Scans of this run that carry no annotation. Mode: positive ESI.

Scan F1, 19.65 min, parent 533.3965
55.0187	100
56.0220	12
57.0708	16
71.0865	5
73.0292	11
89.0061	51
115.0214	30
143.0160	77
144.0196	18
248.1400	4
263.1637	38
281.1733	6

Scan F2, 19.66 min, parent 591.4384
55.0552	36
57.0707	56
67.0549	31
69.0706	75
71.0861	47
81.0705	77
83.0861	65
95.0860	100
97.1015	66
121.1013	31
174.8350	31
209.7682	29
222.7807	40
253.9426	29

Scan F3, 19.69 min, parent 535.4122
55.0187	59
62.0409	50
71.8983	61
91.0018	49
91.0582	71
105.9782	58
145.0117	100
155.0543	51
202.7654	50
500.6000	62

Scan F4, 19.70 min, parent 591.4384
57.0708	72
69.0706	70
71.0858	35
95.0860	100
239.1147	34
254.0235	36
308.8814	42
383.7679	37
521.8028	43

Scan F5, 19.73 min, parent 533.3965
50.9935	5
55.0187	100
56.0219	11
57.0707	12
73.0291	7
89.0061	45
115.0213	26
116.0251	6
143.0160	60
144.0186	8
263.1634	57
281.1732	8
429.7465	6
484.9425	5

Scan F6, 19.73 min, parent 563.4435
57.0707	96
81.0707	100
142.0337	79
151.0097	84
232.9255	79
237.1116	92
301.2780	79
551.0742	91

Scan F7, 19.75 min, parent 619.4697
60.3715	6
71.5549	100
72.4170	5
97.7069	22
110.5771	6
148.4981	6
316.6529	7
540.6301	7

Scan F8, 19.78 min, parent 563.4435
53.8981	49
57.0708	96
66.0022	47
69.0707	100
95.0857	53
125.0170	59
168.0488	54
192.7889	62
209.1171	56
497.0835	50
518.4632	70

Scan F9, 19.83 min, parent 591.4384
50.9603	47
57.0709	48
69.0704	58
95.0861	100
106.0899	57
153.1647	63
183.1245	62
187.0398	50
442.3657	59

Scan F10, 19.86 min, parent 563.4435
57.0707	100
61.9243	42
69.0706	70
71.0862	72
95.0861	99
159.7988	47
209.1168	67
386.0132	59
431.9929	42

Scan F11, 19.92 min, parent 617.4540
69.0705	35
81.0705	63
93.0707	46
95.0861	57
109.1017	46
121.1015	38
135.0562	37
249.1096	100
477.9029	48
597.0830	40
614.0079	43

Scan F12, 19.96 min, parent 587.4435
73.0291	100
91.9716	70
164.1389	94
373.3739	75
540.5986	83

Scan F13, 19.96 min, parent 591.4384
57.0708	100
68.9681	66
69.0243	47
110.9743	60
162.9941	60
513.4401	63

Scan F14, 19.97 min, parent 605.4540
55.0552	42
57.0708	90
67.0552	84
67.9935	32
69.0708	100
71.0864	71
81.0705	56
83.0861	39
95.0862	95
102.1404	37
109.1017	43
111.0161	35
270.2027	36
396.8921	37
467.9822	49
498.4291	42
529.4036	38

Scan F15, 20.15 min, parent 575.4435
55.9570	68
88.8853	89
109.1016	100
132.1191	78
206.7631	95
232.9192	85
251.2107	92
390.6873	94
394.8021	85

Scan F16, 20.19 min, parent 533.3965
55.0187	60
57.0708	32
89.0060	32
143.0159	59
176.2223	29
252.9666	26
263.1646	100
293.1096	33
448.2586	29

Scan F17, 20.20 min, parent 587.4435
65.8724	6
66.3633	6
67.0697	7
71.6000	100
79.1323	5
97.7023	14
97.7088	12
121.8291	6
137.5854	6
281.9382	6

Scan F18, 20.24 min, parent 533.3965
55.0188	53
57.0707	74
118.0178	36
132.8680	33
263.1638	100
433.1554	43

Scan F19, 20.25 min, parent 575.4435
67.0551	60
76.0999	52
81.0705	98
95.0861	100
105.0702	46
109.1012	70
193.0338	49
220.8894	58
335.9622	45
483.4465	52

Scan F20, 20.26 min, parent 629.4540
53.0882	5
57.0707	6
61.1826	5
63.4459	5
71.5566	100
89.0603	6
94.0551	6
97.7035	15
97.7093	10
137.7487	6
140.3095	5
219.6317	5
240.4277	5

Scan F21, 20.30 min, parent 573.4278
72.0893	34
81.0706	45
95.0858	36
205.0836	100
270.2877	31

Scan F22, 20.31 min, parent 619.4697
57.0708	47
196.9423	47
283.2632	62
284.2658	100

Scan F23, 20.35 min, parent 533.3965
55.0188	71
57.0706	62
70.0168	32
89.0059	33
89.0601	51
115.0207	27
127.1473	28
143.0161	51
263.1645	100
428.4557	30

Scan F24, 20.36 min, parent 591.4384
57.0708	83
69.0704	90
73.9926	65
75.1042	57
81.0707	95
89.0603	100
92.0236	66
95.0856	61
99.0936	64
109.1022	62
157.8783	72
173.8129	72
247.1413	70
464.7003	72

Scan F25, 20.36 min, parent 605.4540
57.0707	61
67.0550	41
69.0707	100
81.0704	40
97.1202	44
98.0119	39
111.1169	52
200.9232	42
237.1096	53
368.3233	43
540.1614	42

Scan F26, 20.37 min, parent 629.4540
81.0706	100
92.8664	87
102.9747	72
373.2813	80
403.9660	76

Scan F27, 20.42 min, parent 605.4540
57.0708	65
69.0707	72
71.0864	49
97.1014	53
127.1138	44
237.1094	100
270.2434	39
304.2413	39
560.9941	49

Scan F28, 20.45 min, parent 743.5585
69.0705	5
81.0704	5
95.0859	5
123.1169	4
147.1167	6
161.1322	5
179.0671	8
357.2036	19
375.2137	100
375.2621	5
743.5512	17

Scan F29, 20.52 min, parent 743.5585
81.0704	4
95.0859	4
109.1013	5
147.1169	6
179.0676	6
184.0729	4
357.2034	16
375.2135	100
743.5621	17

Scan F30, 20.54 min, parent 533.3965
55.0187	74
57.0706	39
89.0602	38
107.0496	40
136.0086	30
157.0800	31
165.9484	34
263.1638	100
382.0831	31
426.0092	30

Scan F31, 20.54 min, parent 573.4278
51.9875	76
80.9896	92
89.0602	100
90.1216	81
134.9158	84

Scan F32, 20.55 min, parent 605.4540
57.0706	79
67.0550	49
69.0707	81
71.0864	49
83.0861	48
95.0860	86
227.7847	42
237.1100	100
276.8728	42
301.1766	46
338.8905	45
483.9112	52

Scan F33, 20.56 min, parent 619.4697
53.9149	87
266.2047	98
266.8768	95
415.2920	91
473.5616	100
526.3798	98

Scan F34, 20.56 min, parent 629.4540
57.0709	100
89.0604	97
247.7829	93
293.9691	85
595.8812	100

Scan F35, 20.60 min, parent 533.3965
55.0187	100
57.0708	83
59.9754	44
89.0600	54
98.1141	49
263.1645	94
373.3419	46
441.1556	52

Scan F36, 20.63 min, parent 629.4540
137.8389	91
166.1007	93
340.9687	85
505.7526	87
601.0004	100

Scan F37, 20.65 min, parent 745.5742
60.0815	6
86.0970	25
124.9999	15
184.0732	100
185.0769	8

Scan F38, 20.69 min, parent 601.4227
57.0708	100
89.0600	62
95.0862	70
109.1014	51
296.1510	44

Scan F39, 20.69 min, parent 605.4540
57.0707	100
66.9888	32
74.9016	36
81.0703	49
83.0861	35
86.0755	40
95.0861	36
109.1012	45
141.1019	33
237.1106	38
368.7006	34
435.3181	35

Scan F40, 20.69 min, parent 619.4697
57.0708	7
60.2801	6
60.7477	6
71.3680	5
71.5583	100
95.0856	5
97.7012	10
97.7075	23
104.3803	6
104.5087	5
117.3423	6
194.8183	6
217.3465	5
264.4542	6

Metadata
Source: Homo sapiens
Instrument: Q Exactive Plus
Study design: Blood plasma lipid extracts from lean non-diabetic, obese non-diabetic and obese type 2 diabetic individuals were profiled to identify and quantify oxidized complex lipids (epilipidome). The design compares three phenotype groups with about 50 individuals each.
Extract: MTBE/methanol
Material: blood plasma
Study: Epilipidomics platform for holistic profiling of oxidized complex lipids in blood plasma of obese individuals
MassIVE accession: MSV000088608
